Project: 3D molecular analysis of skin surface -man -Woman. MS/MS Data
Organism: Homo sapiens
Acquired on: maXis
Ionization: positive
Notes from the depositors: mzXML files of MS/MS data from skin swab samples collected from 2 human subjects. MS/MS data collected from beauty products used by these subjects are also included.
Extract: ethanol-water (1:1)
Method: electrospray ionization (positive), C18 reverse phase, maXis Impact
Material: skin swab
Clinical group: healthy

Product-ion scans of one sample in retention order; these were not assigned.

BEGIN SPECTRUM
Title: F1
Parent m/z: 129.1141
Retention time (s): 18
85.877, int 1000
91.943, int 250
109.028, int 866
110.913, int 961
110.976, int 808
112.088, int 192
END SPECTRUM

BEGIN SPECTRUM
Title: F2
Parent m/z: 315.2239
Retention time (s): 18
99.046, int 729
131.004, int 854
149.130, int 750
199.004, int 895
211.974, int 895
215.001, int 750
216.117, int 729
221.036, int 666
223.056, int 1000
247.186, int 916
END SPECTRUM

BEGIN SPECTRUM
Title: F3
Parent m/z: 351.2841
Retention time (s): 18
142.125, int 116
160.103, int 104
160.133, int 311
161.142, int 125
205.014, int 100
218.173, int 472
262.081, int 113
304.085, int 161
340.722, int 141
351.286, int 1000
END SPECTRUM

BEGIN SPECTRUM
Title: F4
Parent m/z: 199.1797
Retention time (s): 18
97.950, int 870
114.092, int 777
116.045, int 870
128.953, int 926
139.118, int 759
141.135, int 796
141.159, int 907
156.040, int 1000
161.044, int 852
191.025, int 814
END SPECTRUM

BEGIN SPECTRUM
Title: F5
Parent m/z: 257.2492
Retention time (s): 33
103.075, int 491
109.103, int 754
136.909, int 441
197.018, int 449
197.083, int 475
213.004, int 466
215.191, int 373
227.096, int 415
241.277, int 500
257.251, int 1000
END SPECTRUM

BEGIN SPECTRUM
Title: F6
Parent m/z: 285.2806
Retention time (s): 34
115.953, int 142
131.088, int 146
164.903, int 149
168.110, int 146
190.923, int 189
191.177, int 139
220.023, int 203
255.051, int 185
267.209, int 146
285.279, int 1000
END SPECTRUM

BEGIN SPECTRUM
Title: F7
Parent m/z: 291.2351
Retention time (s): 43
102.025, int 391
116.105, int 282
121.063, int 314
140.111, int 282
142.125, int 359
146.115, int 314
160.137, int 1000
172.100, int 250
253.182, int 289
273.218, int 423
END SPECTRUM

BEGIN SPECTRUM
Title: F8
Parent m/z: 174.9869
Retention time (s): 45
110.011, int 310
128.950, int 245
128.986, int 54
130.963, int 136
131.006, int 310
156.102, int 179
157.887, int 120
158.007, int 239
158.126, int 321
173.076, int 1000
END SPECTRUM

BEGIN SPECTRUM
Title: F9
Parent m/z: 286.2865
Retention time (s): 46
102.875, int 494
131.104, int 425
140.109, int 540
153.128, int 460
159.027, int 506
173.154, int 1000
181.051, int 506
193.999, int 414
227.009, int 563
243.222, int 448
END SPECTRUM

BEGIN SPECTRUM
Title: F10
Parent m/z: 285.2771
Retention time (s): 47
139.114, int 290
177.165, int 309
191.003, int 329
201.181, int 283
202.192, int 309
206.982, int 309
222.999, int 322
253.002, int 296
283.220, int 283
285.275, int 1000
END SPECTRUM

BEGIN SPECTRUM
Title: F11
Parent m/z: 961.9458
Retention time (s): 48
610.077, int 161
665.920, int 192
746.095, int 264
753.790, int 176
772.620, int 161
821.125, int 176
868.805, int 259
870.278, int 249
957.993, int 187
959.958, int 1000
END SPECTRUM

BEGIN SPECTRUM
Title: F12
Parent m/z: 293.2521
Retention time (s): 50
140.108, int 248
160.133, int 1000
161.135, int 522
163.987, int 255
187.927, int 280
188.031, int 318
205.998, int 287
223.097, int 306
273.219, int 764
274.216, int 299
END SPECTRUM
